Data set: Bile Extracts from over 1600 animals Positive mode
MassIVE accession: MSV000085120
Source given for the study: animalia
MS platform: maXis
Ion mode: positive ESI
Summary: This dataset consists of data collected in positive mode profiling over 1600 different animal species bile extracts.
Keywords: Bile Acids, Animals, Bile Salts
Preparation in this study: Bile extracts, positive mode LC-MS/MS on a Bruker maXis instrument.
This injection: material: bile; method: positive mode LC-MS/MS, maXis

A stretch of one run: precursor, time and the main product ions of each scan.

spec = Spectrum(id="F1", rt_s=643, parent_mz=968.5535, masses=[832.5806, 833.5709, 649.5138, 773.5184, 146.9849, 267.1541, 650.5236, 832.4943, 651.5159, 774.5015, 642.5775, 834.5879, 483.2240, 965.6190, 335.2130, 628.5323, 823.5541, 336.2240, 607.4817, 226.9595, 964.7310, 966.6580, 965.7959, 642.5088, 966.7117, 490.2444, 965.5582, 484.2369], heights=[100, 44, 42, 29, 25, 19, 18, 18, 15, 15, 15, 13, 13, 12, 12, 12, 12, 10, 10, 9, 9, 8, 8, 8, 7, 7, 7, 7])

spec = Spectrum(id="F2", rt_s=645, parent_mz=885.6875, masses=[885.6756, 283.0183, 226.9528, 286.9824, 335.2254, 627.5363, 883.7653, 883.5338, 883.6902, 668.5788, 146.9878, 494.2925, 881.7617, 184.0678, 782.5714, 289.0004, 505.2188, 199.1571, 817.5280, 681.5787, 881.5023, 882.5475, 305.9931, 203.1784, 703.5693, 258.0696, 236.0039, 146.9697], heights=[100, 13, 11, 10, 10, 9, 8, 8, 8, 7, 7, 7, 7, 7, 7, 6, 6, 6, 6, 6, 6, 6, 5, 5, 5, 5, 4, 4])

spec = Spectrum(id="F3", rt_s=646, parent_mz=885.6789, masses=[885.6727, 226.9542, 883.7491, 184.0710, 146.9805, 335.2270, 882.7946, 757.5417, 814.5346, 283.0235, 505.2261, 99.0901, 883.6349, 782.5537, 286.9671, 668.6039, 432.1356, 703.5281, 120.0960, 770.4010, 257.0678, 264.2682, 702.5664, 723.4728, 193.1608, 203.1892, 187.0726, 627.5464], heights=[100, 17, 13, 11, 9, 9, 8, 8, 8, 7, 7, 7, 7, 6, 6, 5, 5, 5, 5, 5, 5, 5, 5, 5, 5, 5, 5, 5])

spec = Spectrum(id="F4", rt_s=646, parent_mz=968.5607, masses=[832.5814, 833.5839, 649.5132, 773.5187, 146.9877, 774.5130, 650.5220, 651.5345, 832.4597, 833.4895, 642.5885, 823.5302, 267.1629, 783.5692, 782.5770, 966.6510, 483.2266, 775.5148, 495.2882, 628.5292, 965.6584, 966.6041, 627.5196, 773.4349, 965.6204, 966.8108, 383.1829, 964.7204], heights=[100, 59, 39, 29, 25, 18, 15, 13, 13, 12, 12, 12, 11, 11, 10, 10, 9, 9, 9, 9, 9, 8, 7, 7, 7, 7, 7, 7])

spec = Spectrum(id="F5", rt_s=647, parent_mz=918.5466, masses=[782.5716, 146.9846, 915.6486, 783.5733, 723.4913, 916.6456, 599.5089, 600.5007, 724.4962, 915.5562, 783.5000, 286.9869, 784.5835, 577.5243, 782.4745, 226.9602, 782.3745, 578.5188, 472.3187, 915.4948, 642.5717, 852.6768, 853.6727, 472.2767, 832.5963, 916.5475, 785.4876, 915.4551], heights=[100, 68, 54, 45, 40, 36, 33, 23, 23, 15, 14, 13, 12, 11, 11, 10, 10, 10, 9, 9, 8, 8, 8, 7, 7, 7, 7, 7])

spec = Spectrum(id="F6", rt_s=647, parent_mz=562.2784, masses=[494.2854, 495.2857, 559.5095, 494.2204, 496.2930, 494.1487, 310.3242, 560.4887, 496.2173], heights=[100, 27, 14, 11, 7, 4, 3, 3, 3])

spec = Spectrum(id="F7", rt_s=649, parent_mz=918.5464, masses=[782.5659, 723.4975, 146.9847, 783.5790, 915.6483, 916.6597, 724.4932, 599.4853, 784.5640, 577.5236, 784.4924, 600.5081, 472.3018, 782.4437, 852.6855, 578.5139, 287.0018, 853.6644, 725.5192, 158.9662, 226.9639, 425.2154, 577.4562, 725.4886, 601.5139, 850.6466, 597.5023, 723.3309], heights=[100, 85, 71, 67, 63, 51, 29, 28, 26, 23, 19, 18, 17, 12, 12, 12, 10, 10, 9, 8, 8, 7, 7, 7, 7, 7, 7, 7])

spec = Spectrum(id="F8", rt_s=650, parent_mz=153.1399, masses=[153.1421, 125.1102, 98.0880, 136.0835, 137.0837, 96.0856, 126.1127], heights=[100, 16, 10, 4, 4, 4, 4])

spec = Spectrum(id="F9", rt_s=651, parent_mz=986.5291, masses=[782.5710, 783.5768, 782.5059, 723.4960, 146.9804, 782.4463, 226.9544, 723.4484, 617.4817, 919.6733, 599.5062, 782.4011, 784.5705, 158.9678, 286.9908, 724.5005, 599.4572, 235.1628, 184.0641, 600.5123, 783.3915, 724.4592, 850.6661, 931.5436, 982.6683, 833.6030, 852.6678, 810.6135], heights=[100, 54, 35, 30, 29, 19, 14, 13, 13, 12, 12, 11, 9, 9, 8, 8, 8, 7, 7, 7, 7, 7, 6, 6, 6, 6, 6, 6])

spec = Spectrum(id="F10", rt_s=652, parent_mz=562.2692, masses=[494.2831, 495.2804, 494.2199, 559.5172, 560.5210, 559.4826, 492.2662, 496.2887, 560.1155, 204.0705, 559.3450], heights=[100, 27, 14, 10, 9, 6, 6, 4, 3, 3, 3])

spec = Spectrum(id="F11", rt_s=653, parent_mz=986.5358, masses=[782.5688, 146.9822, 783.5666, 723.4958, 599.5016, 783.4966, 725.4952, 226.9523, 270.9765, 724.5319, 784.4843, 852.7023, 784.5692, 811.5981, 723.4189, 601.5219, 832.5524, 850.5527, 850.6464, 851.6815, 577.5190, 919.7190, 331.2545, 854.7277, 301.2071, 955.7814, 395.0920, 853.7121], heights=[100, 49, 31, 31, 17, 14, 14, 13, 11, 10, 10, 10, 9, 9, 9, 9, 9, 9, 8, 8, 7, 7, 7, 7, 7, 5, 5, 5])

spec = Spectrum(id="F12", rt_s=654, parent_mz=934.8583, masses=[286.9903, 934.8571, 931.5374, 932.5266, 283.0185, 305.0078, 287.9930, 226.9489, 931.7178, 288.9886, 931.6479, 868.6948, 328.0139, 652.5756, 932.4210, 932.7668, 931.4243, 673.5211, 932.6613, 568.5015, 783.5867, 810.6117, 630.2650, 783.5457, 568.4377, 901.6363, 832.5732, 930.7252], heights=[100, 67, 47, 34, 21, 17, 13, 13, 11, 10, 9, 9, 8, 8, 7, 6, 6, 6, 6, 5, 5, 5, 5, 4, 4, 4, 4, 4])

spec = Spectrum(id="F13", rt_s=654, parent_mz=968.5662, masses=[832.5835, 773.5064, 833.6038, 146.9821, 649.5186, 650.5051, 965.6475, 267.1522, 834.5769, 832.4715, 965.5918, 773.4301, 774.4745, 249.1479, 773.3711, 774.5358, 966.6625, 966.5929, 833.4357, 721.4812, 823.5317, 158.9714, 268.1588, 494.2825, 341.2910, 739.4782, 630.2424, 204.0922], heights=[100, 37, 33, 26, 26, 21, 15, 15, 14, 14, 13, 12, 11, 10, 10, 9, 9, 9, 9, 9, 9, 8, 8, 8, 8, 8, 8, 7])

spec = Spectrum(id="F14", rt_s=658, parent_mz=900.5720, masses=[832.5835, 773.5074, 649.5163, 650.5096, 833.5844, 146.9838, 833.5319, 627.5280, 774.5065, 834.5939, 341.3044, 773.4197, 775.5220, 164.9892, 494.2970, 774.4148, 782.5652, 627.4759, 651.5073, 628.5332, 147.0316, 649.3895, 630.2750, 629.5739, 898.7297, 170.0981, 144.0573, 833.4544], heights=[100, 84, 73, 49, 46, 35, 33, 27, 24, 21, 15, 14, 12, 11, 11, 10, 9, 9, 9, 8, 6, 6, 6, 6, 6, 5, 5, 5])

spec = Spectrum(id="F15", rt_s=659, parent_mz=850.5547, masses=[782.5626, 146.9836, 723.4890, 783.5665, 599.4988, 600.5046, 577.5099, 724.4882, 184.0749, 784.5627, 783.5014, 725.4954, 784.4796, 578.5141, 226.9528, 782.4189, 601.5317, 239.2334, 599.3792, 723.3539, 850.5557, 478.3210, 785.5790, 467.2394, 158.9675, 783.3497, 164.9927, 783.4227], heights=[100, 66, 52, 52, 46, 23, 19, 17, 16, 14, 14, 12, 9, 9, 8, 7, 7, 7, 6, 6, 6, 6, 6, 5, 5, 5, 5, 4])

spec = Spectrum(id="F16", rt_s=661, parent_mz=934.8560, masses=[286.9913, 934.8581, 931.5346, 932.5410, 283.0162, 287.9878, 932.6528, 932.7158, 305.0053, 931.7341, 568.5074, 868.6955, 931.6649, 226.9416, 465.2359, 782.5662, 647.2329, 810.5911, 783.5356, 651.4956, 652.5690, 326.0685, 868.6493, 782.5247, 870.6555, 485.1819, 931.3596, 673.4982], heights=[100, 49, 34, 24, 12, 12, 9, 6, 6, 6, 5, 5, 5, 5, 4, 4, 4, 4, 4, 4, 4, 3, 3, 3, 3, 3, 3, 3])

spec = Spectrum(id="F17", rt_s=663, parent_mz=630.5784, masses=[630.5780, 494.2838, 495.2823, 494.1987, 264.2731, 301.1340, 250.2412, 496.2782, 250.2657, 135.0057, 282.2749, 349.0776, 563.2795], heights=[100, 79, 31, 9, 7, 6, 4, 4, 4, 4, 3, 3, 3])

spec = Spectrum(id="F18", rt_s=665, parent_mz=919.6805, masses=[919.6791, 782.5557, 783.5698, 146.9832, 723.4794, 599.4920, 724.5063, 917.6635, 472.2916, 226.9514, 577.5070, 783.5032, 600.4884, 917.5497, 784.5899, 724.4605, 472.2463, 784.4798, 158.9637, 916.6395, 850.6747, 597.4747, 495.2993, 853.7285, 147.9868, 625.5111, 473.3104, 726.5144], heights=[100, 94, 70, 67, 45, 43, 33, 29, 27, 27, 23, 22, 19, 18, 15, 14, 14, 11, 10, 10, 10, 9, 9, 8, 8, 8, 7, 7])

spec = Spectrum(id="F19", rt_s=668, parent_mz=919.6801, masses=[919.6796, 782.5673, 783.5615, 599.5027, 146.9813, 723.4915, 917.6743, 472.2968, 917.6354, 784.5654, 577.5152, 724.5086, 600.5082, 473.3087, 578.5167, 782.4509, 226.9507, 853.7307, 780.5526, 597.4924, 783.4809, 916.6462, 784.4948, 725.4901, 852.6076, 226.9308, 265.2586, 121.1048], heights=[100, 50, 32, 24, 22, 22, 14, 13, 11, 11, 9, 8, 8, 7, 7, 7, 6, 6, 5, 5, 4, 4, 4, 4, 4, 4, 3, 3])

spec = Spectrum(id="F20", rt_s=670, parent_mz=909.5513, masses=[283.0184, 909.5508, 627.5408, 649.5226, 284.0199, 264.2723, 650.5134, 905.7476, 301.0263, 341.3014, 146.9816, 907.7394, 906.7477, 285.0166, 783.5766, 628.5085, 286.9977, 905.6769, 907.4697, 723.4912, 907.5446, 203.1785, 782.5403, 629.5464], heights=[100, 13, 11, 10, 8, 6, 6, 6, 5, 4, 4, 4, 4, 4, 3, 3, 3, 2, 2, 2, 2, 2, 2, 2])

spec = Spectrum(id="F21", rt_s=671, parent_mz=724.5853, masses=[656.6015, 685.4329, 657.6044, 685.3792, 657.5688, 666.4825, 146.9845, 542.4979, 520.5135, 686.4408, 658.6018, 543.4911, 686.3904, 686.3058, 659.6159, 721.5450, 393.1127, 721.5917, 722.6605], heights=[100, 42, 34, 25, 25, 23, 12, 11, 10, 10, 9, 8, 7, 6, 6, 5, 5, 5, 5])

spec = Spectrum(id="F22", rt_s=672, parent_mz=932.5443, masses=[286.9886, 932.5406, 305.0014, 283.0181, 885.6888, 287.9884, 915.6270, 656.6074, 158.9643, 326.0607, 885.6309, 916.6287, 929.7585, 226.9333, 723.5020, 886.6752, 782.5109, 915.5477, 673.4003, 930.6982, 599.5075, 929.6997, 783.5639, 857.6683, 288.9947, 465.2180, 485.1880, 627.2841], heights=[100, 30, 14, 12, 8, 8, 7, 6, 5, 5, 5, 5, 4, 4, 3, 3, 3, 3, 3, 3, 3, 3, 3, 3, 2, 2, 2, 2])

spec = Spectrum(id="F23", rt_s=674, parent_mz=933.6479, masses=[286.9875, 933.6564, 931.5363, 305.0031, 931.4313, 915.6161, 283.0174, 885.6686, 931.6761, 886.6769, 916.6324, 287.9999, 568.5142, 286.9017, 931.7430, 268.9826, 187.1074, 465.2080, 796.6027, 782.5808, 288.9876, 605.3023, 485.1994, 349.2003, 915.4647, 284.0326, 723.4839, 917.6251], heights=[100, 56, 50, 22, 13, 12, 12, 11, 11, 7, 7, 7, 7, 6, 6, 5, 5, 4, 4, 4, 4, 4, 4, 4, 4, 3, 3, 3])

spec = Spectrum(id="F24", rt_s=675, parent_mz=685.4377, masses=[685.4341, 317.2104, 682.6158, 683.6021, 654.6176, 364.3236, 479.2835, 349.0446, 478.2996, 201.9526, 362.3174, 646.6047], heights=[100, 28, 14, 8, 8, 8, 8, 7, 7, 6, 6, 5])

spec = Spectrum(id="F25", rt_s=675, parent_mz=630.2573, masses=[494.2826, 495.2909, 301.1427, 262.2531, 280.2726, 562.2657, 494.1455, 496.2773, 345.2597, 302.1366, 135.0037], heights=[100, 33, 19, 19, 12, 8, 7, 6, 6, 6, 5])

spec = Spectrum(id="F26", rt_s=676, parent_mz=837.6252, masses=[184.0751, 146.9831, 650.5130, 651.5242, 774.5225, 653.5444, 777.5388, 775.5192, 778.5401, 834.6141, 494.2870, 631.5663, 652.5204, 833.5826, 208.0001, 834.5170, 649.4998, 628.5352, 777.4894, 654.5478, 834.6863, 185.0742, 121.1026, 654.5145, 342.3163, 631.5287, 833.5049, 585.4749], heights=[100, 68, 25, 24, 22, 18, 13, 12, 11, 11, 11, 11, 9, 9, 8, 7, 7, 7, 7, 7, 7, 6, 6, 5, 5, 5, 5, 5])

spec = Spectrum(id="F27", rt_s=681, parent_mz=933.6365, masses=[286.9892, 933.6476, 931.5337, 931.4661, 283.0197, 304.9958, 915.6221, 885.6771, 287.9861, 931.6631, 916.6143, 931.7561, 886.6749, 931.7058, 268.9714, 930.7598, 885.5685, 652.5962, 915.5534, 485.2020, 568.5081, 930.6932, 511.2360, 647.2721, 723.4979, 782.5760, 326.0599, 857.6386], heights=[100, 58, 31, 18, 13, 11, 10, 10, 7, 7, 6, 6, 5, 5, 4, 4, 4, 4, 3, 3, 3, 2, 2, 2, 2, 2, 2, 2])

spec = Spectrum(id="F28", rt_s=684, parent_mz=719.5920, masses=[351.2477, 719.5955, 352.2554, 351.2021, 349.2334, 134.9995, 98.9858, 717.6023, 495.2955, 514.3743, 184.0674, 351.1429, 717.6708, 120.9700], heights=[100, 42, 17, 15, 6, 3, 3, 3, 3, 3, 3, 3, 3, 2])

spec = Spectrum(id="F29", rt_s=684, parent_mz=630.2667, masses=[494.2832, 495.2878, 494.2253, 264.2782, 252.2652, 265.2635, 495.2130, 301.1367, 628.6194, 282.2737, 630.2738, 494.1420, 355.0835, 627.5712, 302.1413, 611.5992, 492.2749], heights=[100, 40, 31, 29, 13, 13, 10, 10, 8, 8, 7, 7, 6, 5, 5, 5, 5])

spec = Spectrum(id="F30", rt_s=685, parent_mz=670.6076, masses=[670.6075, 494.2690], heights=[100, 1])

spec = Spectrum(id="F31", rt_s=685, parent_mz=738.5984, masses=[670.6054, 671.6141, 672.6041, 184.0729, 671.5276, 671.4846, 494.2776, 670.4082], heights=[100, 54, 13, 8, 7, 3, 3, 2])

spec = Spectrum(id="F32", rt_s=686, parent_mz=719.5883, masses=[351.2475, 719.5917, 352.2539, 184.0695, 349.2354, 717.4554, 717.5720, 354.2668, 264.2583, 125.0941, 270.9505, 353.2539], heights=[100, 57, 37, 14, 10, 6, 5, 5, 5, 5, 5, 4])

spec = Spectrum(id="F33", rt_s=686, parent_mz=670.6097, masses=[670.6093, 670.3374], heights=[100, 1])

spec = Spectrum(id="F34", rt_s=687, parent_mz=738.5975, masses=[670.6102, 671.6160, 672.6205, 670.4538, 184.0758], heights=[100, 48, 12, 4, 4])

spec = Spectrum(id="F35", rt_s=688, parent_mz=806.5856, masses=[670.6116, 184.0740, 671.6133, 146.9838, 625.5151, 627.5308, 672.6239, 749.5098, 605.5483, 603.5261, 751.5211, 626.5114, 605.5010, 750.5188, 465.2312, 604.5258, 671.4943, 185.0809, 621.4891, 804.5405, 164.9905, 748.4783, 749.3995, 623.5165, 239.2362], heights=[100, 76, 51, 49, 20, 11, 11, 10, 10, 9, 7, 7, 5, 4, 4, 3, 3, 3, 3, 3, 3, 2, 2, 2, 2])

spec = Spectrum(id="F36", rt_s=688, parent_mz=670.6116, masses=[670.6104, 670.3373], heights=[100, 1])

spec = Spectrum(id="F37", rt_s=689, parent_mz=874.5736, masses=[158.9666, 226.9524, 146.9821, 670.6191, 810.5963, 808.5778, 749.5026, 625.5132, 671.6038, 227.9641, 751.4835, 283.0253, 626.5257, 670.5157, 809.5477, 808.4953, 627.4912, 264.0715, 627.5323, 298.1690, 672.6011, 625.4295, 871.7596, 603.5198, 745.4865, 749.4385, 746.4985, 176.9701], heights=[100, 94, 32, 27, 25, 20, 14, 14, 13, 9, 8, 8, 8, 7, 7, 7, 7, 7, 6, 6, 5, 5, 5, 5, 5, 5, 4, 4])

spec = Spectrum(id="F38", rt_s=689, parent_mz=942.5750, masses=[226.9536, 158.9627, 294.9278, 670.6193, 670.5869, 146.9765, 494.2803, 810.5865, 295.1380, 495.3076, 811.6096, 809.6138, 671.6072, 749.4482, 809.5765, 286.9875, 626.5093, 625.5280, 749.5068, 751.5209, 808.5735, 599.4948, 286.9564, 621.4643, 622.5043], heights=[100, 25, 15, 14, 12, 11, 10, 9, 6, 6, 6, 6, 6, 6, 5, 5, 5, 4, 4, 4, 4, 3, 3, 3, 3])

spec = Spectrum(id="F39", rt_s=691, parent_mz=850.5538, masses=[146.9826, 782.5654, 783.5750, 723.4884, 599.4932, 158.9665, 724.4964, 600.5060, 226.9555, 784.5806, 644.5997, 184.0732, 723.4165, 577.4739, 164.9954, 578.5291, 723.3236, 645.6043, 780.5472, 725.5002, 847.6405, 239.2329, 724.4306, 387.2871, 441.2181, 644.5302, 780.5057, 722.4665], heights=[100, 99, 42, 41, 35, 25, 22, 19, 18, 16, 15, 13, 13, 9, 8, 7, 7, 7, 7, 7, 6, 6, 6, 5, 5, 5, 4, 4])

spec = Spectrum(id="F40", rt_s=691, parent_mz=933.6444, masses=[286.9885, 933.6359, 931.5251, 931.7569, 283.0183, 305.0057, 931.4561, 287.9989, 885.6835, 931.6679, 915.6232, 929.7104, 146.9856, 886.6454, 353.2174, 931.4037, 916.6526, 485.2067, 917.6552, 268.9810, 568.5190, 288.9822, 216.9260, 885.6078, 915.4781, 915.5493, 467.2407, 331.1077], heights=[100, 71, 41, 24, 17, 13, 12, 11, 11, 10, 9, 8, 8, 7, 7, 6, 5, 5, 5, 4, 4, 4, 4, 4, 4, 4, 4, 4])

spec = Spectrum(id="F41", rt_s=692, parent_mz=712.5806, masses=[644.5920, 645.5940, 646.5985, 644.4059], heights=[100, 45, 12, 4])

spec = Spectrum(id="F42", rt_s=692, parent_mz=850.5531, masses=[782.5676, 146.9820, 723.4911, 783.5671, 599.4970, 158.9650, 724.4980, 600.5010, 784.5935, 226.9533, 644.6053, 577.5084, 184.0754, 164.9974, 725.4936, 670.6139, 578.5135, 780.5640, 579.5210, 415.2193, 645.5961, 468.2518, 782.4313, 494.2695, 644.5047, 785.6046, 784.4246, 600.4515], heights=[100, 81, 45, 40, 30, 29, 22, 22, 19, 19, 15, 14, 13, 9, 8, 8, 7, 6, 6, 6, 5, 5, 5, 5, 5, 4, 4, 4])

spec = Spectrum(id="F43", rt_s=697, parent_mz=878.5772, masses=[146.9838, 810.5990, 751.5284, 808.5854, 627.5272, 811.6183, 226.9557, 811.5874, 286.9946, 158.9634, 751.4827, 810.4716, 809.5803, 164.9965, 625.5235, 628.5292, 750.5087, 749.5066, 626.5184, 752.5370, 603.5229, 605.5529, 671.6179, 811.5313, 670.6030, 606.5583, 605.5166, 811.4904], heights=[100, 89, 46, 45, 32, 28, 27, 26, 25, 24, 23, 22, 22, 21, 21, 16, 15, 14, 14, 14, 13, 13, 13, 13, 13, 12, 12, 10])

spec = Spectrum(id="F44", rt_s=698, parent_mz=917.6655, masses=[782.5670, 917.6569, 146.9814, 226.9510, 783.5732, 723.4991, 472.3052, 599.4952, 915.6652, 784.5631, 724.4964, 577.5190, 644.6040, 158.9634, 600.5139, 164.9949, 784.4984, 915.7324, 782.4399, 645.6013, 601.5095, 915.5588, 914.6102, 645.5756, 913.7654, 367.2440, 885.6614, 915.7933], heights=[100, 94, 64, 60, 51, 37, 29, 26, 24, 19, 18, 18, 15, 14, 13, 12, 10, 10, 9, 9, 8, 7, 7, 6, 6, 6, 6, 6])

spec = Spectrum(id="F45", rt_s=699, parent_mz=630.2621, masses=[494.2845, 264.2679, 495.2820, 262.2570, 282.2797, 494.2018, 301.1417, 176.0633, 265.2603, 266.2763, 496.2944, 493.2863, 516.1846, 628.2589], heights=[100, 26, 22, 10, 8, 8, 6, 6, 6, 4, 4, 4, 4, 4])

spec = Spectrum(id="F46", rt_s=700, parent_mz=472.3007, masses=[472.3031, 135.0020, 470.2868, 454.2693, 454.2992, 398.2737, 270.9831], heights=[100, 24, 12, 6, 6, 6, 5])

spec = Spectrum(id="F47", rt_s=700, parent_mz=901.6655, masses=[901.6629, 832.5814, 649.5204, 146.9828, 650.5160, 833.5900, 773.5172, 774.4959, 627.5360, 834.5930, 651.5256, 836.6216, 494.2578, 298.1554, 777.5549, 164.9868, 773.3887, 899.6823, 832.4517, 670.6035, 775.5033, 783.5455, 627.4802, 833.4344, 278.1764, 650.4410, 628.5474, 834.4891], heights=[100, 41, 28, 22, 21, 19, 19, 12, 7, 7, 6, 5, 4, 4, 4, 4, 4, 4, 4, 4, 4, 4, 3, 3, 3, 3, 3, 3])

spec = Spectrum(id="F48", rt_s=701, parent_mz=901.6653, masses=[901.6679, 832.5828, 649.5131, 146.9834, 833.5857, 650.5106, 773.5114, 774.5212, 834.5853, 832.4824, 494.2858, 627.5207, 834.5306, 414.2972, 341.3076, 898.7379, 286.9838, 649.3972, 774.4114, 653.5604, 651.4691, 773.3937, 628.5261, 836.5598, 836.6256, 548.3062, 775.5184, 251.1966], heights=[100, 39, 28, 24, 22, 19, 16, 12, 7, 6, 5, 5, 5, 4, 4, 4, 4, 4, 3, 3, 3, 3, 3, 3, 3, 3, 3, 3])

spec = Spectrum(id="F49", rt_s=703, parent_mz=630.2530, masses=[494.2861, 262.2532, 264.2744, 495.2909, 264.2555, 495.2544, 264.2117, 494.1128, 496.2864, 301.1335, 612.6072, 252.2695, 177.0657, 492.2726, 263.2523, 299.0475, 135.0049, 232.0811, 494.1696, 121.0918, 494.0737], heights=[100, 21, 21, 21, 20, 18, 8, 8, 6, 6, 6, 6, 5, 4, 4, 4, 4, 4, 4, 3, 3])

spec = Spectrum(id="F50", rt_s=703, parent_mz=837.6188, masses=[184.0745, 146.9826, 650.5199, 651.5266, 653.5557, 775.5140, 833.5682, 777.5406, 631.5681, 774.4917, 494.2573, 652.5211, 837.6226, 834.6074, 495.2836, 164.9922, 778.5633, 185.0833, 629.5320, 654.5378, 833.6199, 135.1196, 632.5673, 777.5000, 653.4865, 95.0911, 630.2817, 147.9831], heights=[100, 49, 22, 19, 15, 13, 10, 10, 9, 9, 9, 9, 8, 8, 8, 7, 6, 6, 6, 6, 6, 6, 5, 5, 5, 5, 4, 4])

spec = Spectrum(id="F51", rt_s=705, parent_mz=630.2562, masses=[494.2819, 495.2767, 264.2649, 262.2449, 265.2750, 630.2617, 301.1490, 135.0009, 262.1490, 496.3159, 315.1467], heights=[100, 18, 10, 9, 9, 8, 7, 6, 5, 5, 4])
